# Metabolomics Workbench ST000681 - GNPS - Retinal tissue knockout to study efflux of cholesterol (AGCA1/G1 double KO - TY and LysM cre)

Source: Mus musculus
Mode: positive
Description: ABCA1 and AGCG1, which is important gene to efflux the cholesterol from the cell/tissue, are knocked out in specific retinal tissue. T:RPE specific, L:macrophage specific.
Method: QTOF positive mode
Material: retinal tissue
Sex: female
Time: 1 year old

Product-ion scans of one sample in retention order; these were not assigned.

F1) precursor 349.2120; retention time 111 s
- 151.0959[2%]
- 205.1103[3%]
- 219.1113[2%]
- 220.1209[8%]
- 221.1226[3%]
- 235.1590[14%]
- 236.1572[3%]
- 299.1879[5%]
- 302.2348[2%]
- 305.2451[2%]
- 317.1993[5%]
- 319.1933[3%]
- 322.2153[3%]
- 322.2693[18%]
- 341.0974[10%]
- 341.2659[100%]
- 341.3173[3%]
- 349.2119[43%]

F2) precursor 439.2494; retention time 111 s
- 119.0890[4%]
- 133.0637[9%]
- 133.1027[4%]
- 135.0806[18%]
- 149.0981[3%]
- 159.1154[6%]
- 161.1339[6%]
- 177.1252[3%]
- 199.1141[4%]
- 205.1024[7%]
- 207.0970[5%]
- 220.1260[6%]
- 235.1536[5%]
- 235.1714[5%]
- 236.1504[6%]
- 263.1265[8%]
- 286.9033[3%]
- 299.1861[4%]
- 305.1758[3%]
- 319.1082[3%]
- 322.2772[17%]
- 341.0943[5%]
- 341.2671[100%]
- 349.2141[57%]
- 349.2738[9%]
- 379.2261[3%]
- 422.3598[3%]
- 439.2477[51%]

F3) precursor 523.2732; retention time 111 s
- 59.0629[7%]
- 125.0003[9%]
- 184.0739[100%]
- 258.1104[2%]
- 327.2889[9%]
- 433.2704[2%]
- 492.3425[23%]
- 510.3570[55%]
- 523.2693[14%]

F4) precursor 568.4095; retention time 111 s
- 184.0732[15%]
- 492.3441[7%]
- 510.3538[100%]
- 523.2682[3%]
- 568.4071[12%]

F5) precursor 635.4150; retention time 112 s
- 184.0760[2%]
- 341.2654[2%]
- 492.3447[6%]
- 510.3548[64%]
- 568.4073[7%]
- 578.3376[6%]
- 619.4369[100%]
- 635.4135[77%]

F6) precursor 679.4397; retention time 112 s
- 492.3477[3%]
- 510.3543[40%]
- 568.4141[2%]
- 578.3290[4%]
- 619.4398[64%]
- 635.4109[98%]
- 679.4370[100%]

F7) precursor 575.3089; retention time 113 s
- 146.9805[5%]
- 297.2408[3%]
- 327.2909[12%]
- 429.2408[2%]
- 473.2655[100%]
- 532.3395[96%]
- 575.3123[7%]

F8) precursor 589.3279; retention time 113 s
- 59.0626[6%]
- 297.2383[3%]
- 327.2880[4%]
- 473.2663[55%]
- 532.3380[64%]
- 575.3125[9%]
- 575.4142[100%]
- 589.3246[32%]

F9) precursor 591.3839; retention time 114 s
- 59.0636[1%]
- 327.2879[1%]
- 473.2649[16%]
- 532.3370[21%]
- 533.3497[2%]
- 575.3163[3%]
- 575.4135[31%]
- 589.3272[13%]
- 591.3879[100%]

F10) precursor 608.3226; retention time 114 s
- 104.1079[3%]
- 463.2141[3%]
- 473.2664[6%]
- 489.2330[3%]
- 492.2771[5%]
- 532.3399[8%]
- 548.3028[8%]
- 575.4154[11%]
- 589.3326[5%]
- 591.3884[100%]
- 608.3262[97%]

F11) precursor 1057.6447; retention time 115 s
- 473.2677[3%]
- 532.3394[20%]
- 548.3115[19%]
- 1041.6903[100%]

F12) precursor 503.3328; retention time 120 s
- 313.1216[5%]
- 447.1934[7%]
- 487.3610[67%]
- 503.3343[100%]

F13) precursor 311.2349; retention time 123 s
- 67.0591[47%]
- 101.0624[34%]
- 115.0559[37%]
- 121.1021[100%]
- 131.0910[13%]
- 141.0727[27%]
- 149.1040[14%]
- 155.0933[42%]
- 159.1154[64%]
- 169.0983[30%]
- 183.1141[46%]
- 185.1394[62%]
- 221.1174[34%]
- 225.1622[17%]
- 293.2388[19%]

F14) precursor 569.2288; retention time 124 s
- 147.0211[2%]
- 165.0315[1%]
- 175.0166[1%]
- 223.0534[1%]
- 241.0633[1%]
- 271.2045[1%]
- 279.1141[1%]
- 321.0300[16%]
- 335.1769[2%]
- 377.0934[32%]
- 433.1566[20%]
- 453.1171[1%]
- 489.2185[22%]
- 506.2458[3%]
- 509.1895[3%]
- 569.2313[100%]

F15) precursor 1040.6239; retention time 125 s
- 510.3562[100%]
- 553.2579[3%]
- 589.3272[80%]
- 596.2874[10%]
- 1040.6257[18%]

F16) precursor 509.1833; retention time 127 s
- 147.0203[8%]
- 147.1166[3%]
- 159.0835[2%]
- 165.0307[6%]
- 175.0153[4%]
- 223.0526[10%]
- 241.0634[6%]
- 244.9985[3%]
- 271.2097[3%]
- 279.1168[5%]
- 321.0292[54%]
- 335.1797[5%]
- 377.0922[100%]
- 379.0951[3%]
- 380.1021[4%]
- 397.0660[4%]
- 433.1549[91%]
- 436.1641[4%]
- 453.1204[21%]
- 465.3758[3%]
- 482.4059[14%]
- 489.2134[70%]
- 489.3664[6%]
- 492.2253[7%]
- 509.1857[83%]

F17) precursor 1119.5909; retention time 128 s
- 263.1284[3%]
- 307.1166[3%]
- 397.2013[9%]
- 411.1809[4%]
- 531.2742[100%]
- 548.3001[16%]
- 589.3261[37%]
- 1078.5674[28%]
- 1119.5914[3%]

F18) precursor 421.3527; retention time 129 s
- 119.0854[3%]
- 131.0846[5%]
- 132.0873[3%]
- 133.1036[3%]
- 134.1077[3%]
- 135.1222[3%]
- 145.1006[3%]
- 146.1040[3%]
- 147.1158[3%]
- 151.0972[4%]
- 157.0996[3%]
- 160.1219[3%]
- 171.1162[3%]
- 177.1152[4%]
- 195.1225[75%]
- 216.1788[3%]
- 239.1505[4%]
- 295.1909[4%]
- 312.2399[8%]
- 313.2026[11%]
- 331.2190[7%]
- 355.2083[3%]
- 377.3237[100%]
- 394.3520[42%]
- 404.2823[4%]
- 404.3021[4%]
- 415.2077[10%]
- 415.2821[69%]

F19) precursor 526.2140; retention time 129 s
- 133.0841[3%]
- 184.0739[6%]
- 185.0793[2%]
- 223.0517[6%]
- 271.2085[2%]
- 279.1121[3%]
- 321.0280[3%]
- 327.1969[4%]
- 335.1757[4%]
- 377.3292[4%]
- 397.0614[3%]
- 415.2808[3%]
- 443.3339[100%]
- 453.1226[12%]
- 455.1350[39%]
- 509.1831[97%]
- 509.4007[5%]
- 511.1986[90%]
- 511.3601[26%]
- 526.2119[7%]

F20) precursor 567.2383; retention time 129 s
- 59.0626[13%]
- 184.0685[2%]
- 223.0516[7%]
- 241.0652[3%]
- 279.1197[4%]
- 321.0262[3%]
- 327.2029[5%]
- 335.1826[3%]
- 397.0544[4%]
- 443.2370[2%]
- 443.3350[61%]
- 453.1242[17%]
- 455.1348[22%]
- 493.3359[2%]
- 509.1844[100%]
- 509.4088[5%]
- 511.1967[51%]
- 511.3600[15%]
- 526.2208[5%]
- 526.3763[5%]
- 526.4300[16%]
- 567.2370[19%]

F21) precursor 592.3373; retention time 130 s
- 59.0630[7%]
- 119.0871[2%]
- 263.1257[4%]
- 313.2015[2%]
- 331.2141[2%]
- 397.2033[4%]
- 443.3364[12%]
- 453.1251[4%]
- 455.1377[6%]
- 509.1865[22%]
- 511.2024[10%]
- 511.3566[3%]
- 526.4322[4%]
- 531.2754[16%]
- 551.4316[3%]
- 567.2331[6%]
- 576.3256[100%]
- 576.4048[2%]
- 592.3333[39%]

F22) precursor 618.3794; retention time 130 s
- 88.1140[26%]
- 313.2059[1%]
- 397.2072[1%]
- 443.3368[2%]
- 509.1824[3%]
- 511.2027[2%]
- 531.2756[4%]
- 551.4413[1%]
- 567.2430[1%]
- 576.3262[16%]
- 592.3383[10%]
- 616.4072[1%]
- 618.3787[100%]

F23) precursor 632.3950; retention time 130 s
- 101.1080[2%]
- 102.1286[12%]
- 531.2712[3%]
- 576.3278[8%]
- 592.3419[5%]
- 618.3793[100%]
- 632.3913[32%]

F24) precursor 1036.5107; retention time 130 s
- 119.0863[4%]
- 397.2009[4%]
- 411.1784[3%]
- 531.2734[100%]
- 548.2996[54%]
- 576.3226[8%]
- 592.3415[4%]
- 618.3777[97%]
- 632.3948[48%]
- 1036.5043[39%]

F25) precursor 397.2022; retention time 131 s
- 119.0857[100%]
- 133.0646[7%]
- 135.0801[11%]
- 145.1003[5%]
- 149.0225[93%]
- 157.1029[6%]
- 197.1236[6%]
- 232.0772[7%]
- 250.0909[13%]
- 263.1268[16%]
- 269.2290[7%]
- 287.2372[8%]
- 288.2335[7%]
- 296.1982[15%]
- 313.2069[17%]
- 314.2081[50%]
- 315.2143[5%]
- 331.2182[14%]
- 332.2231[24%]
- 337.2143[10%]
- 374.2184[5%]
- 374.2526[5%]
- 379.1739[4%]
- 379.2423[8%]
- 379.2894[40%]
- 380.2725[6%]
- 380.2955[11%]
- 397.1970[54%]

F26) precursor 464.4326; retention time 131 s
- 88.1138[28%]
- 133.0682[7%]
- 135.0803[6%]
- 149.0244[37%]
- 171.1383[63%]
- 263.1278[14%]
- 270.2352[7%]
- 287.2410[7%]
- 288.2442[9%]
- 292.2986[15%]
- 296.1985[9%]
- 313.2112[27%]
- 314.2086[96%]
- 315.1604[7%]
- 331.2252[13%]
- 332.2186[55%]
- 337.2179[10%]
- 355.2184[7%]
- 356.2224[6%]
- 361.2784[9%]
- 379.2441[15%]
- 379.2794[34%]
- 379.3016[15%]
- 379.3383[12%]
- 397.2013[100%]
- 397.2979[18%]
- 446.3027[15%]
- 464.4350[30%]

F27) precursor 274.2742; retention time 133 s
- 55.0592[2%]
- 57.0708[1%]
- 59.0626[3%]
- 70.0759[2%]
- 131.0870[5%]
- 274.2775[100%]

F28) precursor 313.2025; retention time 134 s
- 91.0549[10%]
- 149.0242[17%]
- 205.0863[5%]
- 274.2759[4%]
- 301.1420[100%]
- 301.2112[75%]

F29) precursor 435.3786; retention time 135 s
- 59.0638[4%]
- 369.3028[4%]
- 386.4028[18%]
- 399.3101[30%]
- 401.2682[25%]
- 428.2821[2%]
- 428.3748[100%]

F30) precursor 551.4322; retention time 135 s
- 119.0863[7%]
- 120.0895[3%]
- 229.0055[3%]
- 295.1952[5%]
- 313.2056[22%]
- 331.2177[12%]
- 355.2794[3%]
- 369.2972[3%]
- 386.4029[17%]
- 399.2015[2%]
- 399.3105[26%]
- 401.2674[22%]
- 428.3752[100%]
- 435.1763[6%]
- 435.2775[3%]
- 435.3053[5%]
- 435.3731[13%]
- 534.2910[12%]
- 551.4380[28%]

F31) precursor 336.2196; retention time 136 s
- 295.1964[10%]
- 313.2033[100%]
- 331.2170[53%]
- 336.2203[9%]

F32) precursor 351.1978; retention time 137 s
- 89.0603[9%]
- 90.0659[3%]
- 133.0865[5%]
- 151.0962[100%]
- 152.1006[44%]
- 220.1257[2%]
- 235.1509[2%]
- 313.2034[30%]
- 313.2753[6%]
- 328.1815[7%]
- 331.0056[3%]
- 331.1461[3%]
- 331.2168[19%]
- 331.2861[4%]
- 334.3051[35%]
- 336.1265[5%]
- 336.2175[2%]
- 346.1953[4%]
- 348.1642[2%]
- 348.2000[3%]
- 348.2514[79%]
- 348.3326[4%]

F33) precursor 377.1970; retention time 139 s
- 59.0626[4%]
- 133.0862[3%]
- 149.0237[8%]
- 161.1329[3%]
- 221.1102[5%]
- 269.2538[3%]
- 274.9832[4%]
- 285.1224[4%]
- 285.2101[2%]
- 285.2306[4%]
- 285.3061[3%]
- 293.2559[3%]
- 295.1974[5%]
- 297.0696[3%]
- 311.1785[2%]
- 311.2560[100%]
- 311.3001[6%]
- 313.2046[29%]
- 317.1840[2%]
- 331.2115[13%]
- 335.1265[55%]
- 335.2160[3%]
- 335.2469[4%]
- 335.2624[10%]
- 335.3014[2%]
- 336.2173[7%]
- 354.2388[2%]
- 377.1999[26%]

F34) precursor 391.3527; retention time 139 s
- 59.0639[3%]
- 71.0867[5%]
- 113.1335[3%]
- 121.0296[3%]
- 147.0789[3%]
- 147.1169[3%]
- 149.0238[99%]
- 167.0338[18%]
- 235.1463[3%]
- 267.1198[4%]
- 279.1590[7%]
- 292.9916[2%]
- 301.1392[20%]
- 301.2091[8%]
- 311.2571[27%]
- 313.2035[12%]
- 317.1812[2%]
- 331.1557[4%]
- 331.2133[9%]
- 335.1227[11%]
- 335.2615[6%]
- 336.2144[3%]
- 365.3320[3%]
- 377.1987[9%]
- 377.2754[11%]
- 377.3029[8%]
- 383.1982[100%]
- 383.3294[48%]

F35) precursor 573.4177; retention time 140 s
- 184.0738[16%]
- 341.3032[3%]
- 503.2490[3%]
- 506.3608[14%]
- 524.3705[100%]
- 562.3259[16%]
- 562.3816[9%]
- 573.4143[3%]

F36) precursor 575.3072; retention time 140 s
- 149.0245[5%]
- 184.0731[9%]
- 205.0865[3%]
- 279.1594[5%]
- 280.1625[5%]
- 307.2639[2%]
- 447.2911[2%]
- 471.1927[2%]
- 506.3649[10%]
- 524.3698[100%]
- 562.3307[19%]
- 562.3821[5%]
- 573.3378[2%]
- 573.4111[4%]
- 573.4345[3%]

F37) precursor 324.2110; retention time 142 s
- 57.0388[11%]
- 59.0533[14%]
- 87.0433[4%]
- 115.0789[15%]
- 131.0705[6%]
- 147.0807[5%]
- 149.0234[98%]
- 149.1298[5%]
- 173.1174[17%]
- 189.1276[23%]
- 205.0834[5%]
- 219.1742[10%]
- 271.1881[5%]
- 274.9753[6%]
- 279.1666[8%]
- 282.1838[6%]
- 289.1446[14%]
- 289.1973[27%]
- 289.2138[7%]
- 289.2574[100%]
- 292.9949[14%]
- 306.2269[5%]
- 306.3004[22%]
- 307.2156[8%]
- 307.2231[5%]
- 317.1138[65%]
- 317.1964[37%]
- 317.2888[5%]

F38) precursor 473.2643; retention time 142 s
- 59.0631[31%]
- 301.1430[8%]
- 342.3737[100%]
- 409.3434[2%]
- 427.3337[2%]
- 444.3623[9%]
- 444.3940[3%]
- 473.2648[53%]

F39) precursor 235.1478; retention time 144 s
- 57.0747[14%]
- 101.0639[4%]
- 123.0438[4%]
- 148.9982[3%]
- 149.0232[100%]
- 179.1067[10%]
- 205.0939[6%]
- 205.1170[8%]
- 220.1218[12%]
- 235.1454[7%]

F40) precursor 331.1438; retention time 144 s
- 91.0556[7%]
- 92.0590[5%]
- 98.9835[3%]
- 117.0697[3%]
- 119.0865[4%]
- 131.0890[5%]
- 149.0233[100%]
- 150.0274[13%]
- 151.0292[17%]
- 205.0865[16%]
- 205.1002[4%]
- 206.0921[7%]
- 220.1259[34%]
- 225.0787[6%]
- 235.1500[49%]
- 279.1617[9%]
- 281.0990[4%]
- 281.1702[6%]
- 287.1052[3%]
- 287.1490[7%]
- 287.2379[37%]
- 300.2689[8%]
- 313.1302[7%]
- 313.1562[11%]
- 313.1899[5%]
- 313.2272[4%]
- 313.2710[11%]
- 314.1472[6%]

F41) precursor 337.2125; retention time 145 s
- 59.0632[100%]
- 149.0249[11%]
- 150.0264[3%]
- 205.0866[3%]
- 205.1014[4%]
- 220.1247[20%]
- 235.1482[16%]
- 236.1207[3%]
- 279.1543[2%]
- 287.2400[3%]
- 313.1362[3%]
- 313.1633[2%]
- 314.1510[3%]
- 331.1504[10%]
- 331.2159[5%]
- 331.3348[2%]
- 337.2110[6%]

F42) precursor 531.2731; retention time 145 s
- 119.0862[27%]
- 133.0644[6%]
- 263.1282[2%]
- 283.1765[16%]
- 397.1981[3%]
- 411.1787[3%]
- 479.3959[5%]
- 482.3345[2%]
- 496.4221[37%]
- 501.3783[100%]
- 531.2737[32%]

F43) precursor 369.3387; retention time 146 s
- 57.0364[23%]
- 59.0646[78%]
- 60.0568[12%]
- 71.0867[58%]
- 88.1139[21%]
- 102.0746[23%]
- 123.0777[63%]
- 131.0710[26%]
- 186.1771[21%]
- 197.0862[21%]
- 351.3095[100%]

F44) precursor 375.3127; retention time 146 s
- 59.0643[31%]
- 109.1040[10%]
- 133.0652[12%]
- 142.0594[6%]
- 149.1351[12%]
- 155.0882[6%]
- 157.0914[6%]
- 182.9548[10%]
- 253.2186[4%]
- 351.3240[14%]
- 352.2241[5%]
- 352.2611[14%]
- 357.3042[100%]
- 369.1273[19%]
- 369.1870[38%]
- 369.2155[14%]
- 369.2374[19%]
- 369.2572[14%]
- 369.2948[94%]
- 369.3647[14%]

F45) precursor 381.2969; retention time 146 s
- 59.0648[9%]
- 102.1299[23%]
- 103.1324[16%]
- 127.0848[7%]
- 149.0237[6%]
- 196.1056[4%]
- 308.2580[5%]
- 321.2139[38%]
- 339.2202[100%]
- 345.3142[8%]
- 352.2373[6%]
- 352.3207[8%]
- 357.3014[83%]
- 363.3162[6%]
- 369.1836[12%]
- 369.2260[4%]
- 369.2351[21%]
- 369.2780[14%]
- 369.3132[18%]
- 369.3362[12%]
- 369.4048[8%]
- 375.1516[8%]
- 375.1591[4%]
- 375.2307[30%]
- 375.2950[29%]
- 375.3222[6%]
- 375.3495[8%]
- 381.2939[24%]

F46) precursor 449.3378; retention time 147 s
- 59.0632[83%]
- 149.0254[8%]
- 293.1786[7%]
- 321.2049[6%]
- 321.2203[14%]
- 329.2010[7%]
- 339.2184[100%]
- 357.3027[35%]
- 363.3233[6%]
- 369.2478[14%]
- 369.2923[12%]
- 369.3056[6%]
- 375.2473[7%]
- 375.3040[11%]
- 381.1965[5%]
- 381.2352[21%]
- 381.2787[16%]
- 381.3077[21%]
- 381.3419[14%]
- 396.1310[6%]
- 414.2805[8%]
- 419.1376[16%]
- 419.1584[9%]
- 419.1814[10%]
- 419.2341[20%]
- 419.2683[23%]
- 419.3204[61%]
- 419.3803[7%]

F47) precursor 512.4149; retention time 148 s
- 59.0618[4%]
- 133.0866[10%]
- 177.1108[6%]
- 197.0702[6%]
- 220.1243[35%]
- 223.1457[11%]
- 235.1486[100%]
- 237.1664[19%]
- 299.1194[9%]
- 301.1425[6%]
- 313.1342[5%]
- 327.2036[20%]
- 331.1456[56%]
- 339.2175[7%]
- 419.1869[5%]
- 419.2596[6%]
- 419.3221[8%]
- 449.1379[9%]
- 449.2532[5%]
- 449.3200[14%]
- 449.3577[8%]
- 465.2134[13%]
- 465.2350[4%]
- 465.3275[45%]
- 465.3694[10%]
- 465.4040[6%]
- 495.3825[8%]
- 512.4136[56%]

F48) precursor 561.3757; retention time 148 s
- 59.0634[16%]
- 220.1236[6%]
- 223.1469[3%]
- 235.1497[18%]
- 237.1632[4%]
- 299.1241[2%]
- 301.1396[2%]
- 327.2006[12%]
- 331.1481[13%]
- 339.2237[2%]
- 381.3040[2%]
- 419.2567[2%]
- 419.3079[3%]
- 449.2025[2%]
- 449.3126[2%]
- 449.3472[7%]
- 449.4034[2%]
- 465.2280[4%]
- 465.3039[4%]
- 465.3360[7%]
- 477.2235[3%]
- 495.3938[4%]
- 512.2650[2%]
- 512.3207[6%]
- 512.3543[18%]
- 512.4083[23%]
- 520.2813[3%]
- 561.3748[100%]

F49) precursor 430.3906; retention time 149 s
- 256.2623[8%]
- 301.1407[100%]
- 311.2950[30%]
- 397.1951[6%]
- 397.2910[35%]
- 397.3379[2%]
- 413.1765[3%]
- 430.3862[42%]

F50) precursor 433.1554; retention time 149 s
- 119.0854[5%]
- 120.0912[4%]
- 135.0803[2%]
- 136.0853[2%]
- 244.9923[2%]
- 256.2667[6%]
- 301.1409[100%]
- 301.2933[4%]
- 311.2961[66%]
- 321.0248[3%]
- 331.2643[3%]
- 377.0887[5%]
- 397.2093[4%]
- 397.2917[40%]
- 413.1779[2%]
- 416.2120[8%]
- 430.2414[2%]
- 430.2994[5%]
- 430.3872[71%]
- 433.1543[18%]

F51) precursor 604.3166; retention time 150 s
- 177.1147[3%]
- 239.1476[62%]
- 311.2865[3%]
- 430.3965[3%]
- 433.1458[3%]
- 435.3675[37%]
- 452.3920[100%]
- 517.2328[3%]
- 517.3533[70%]
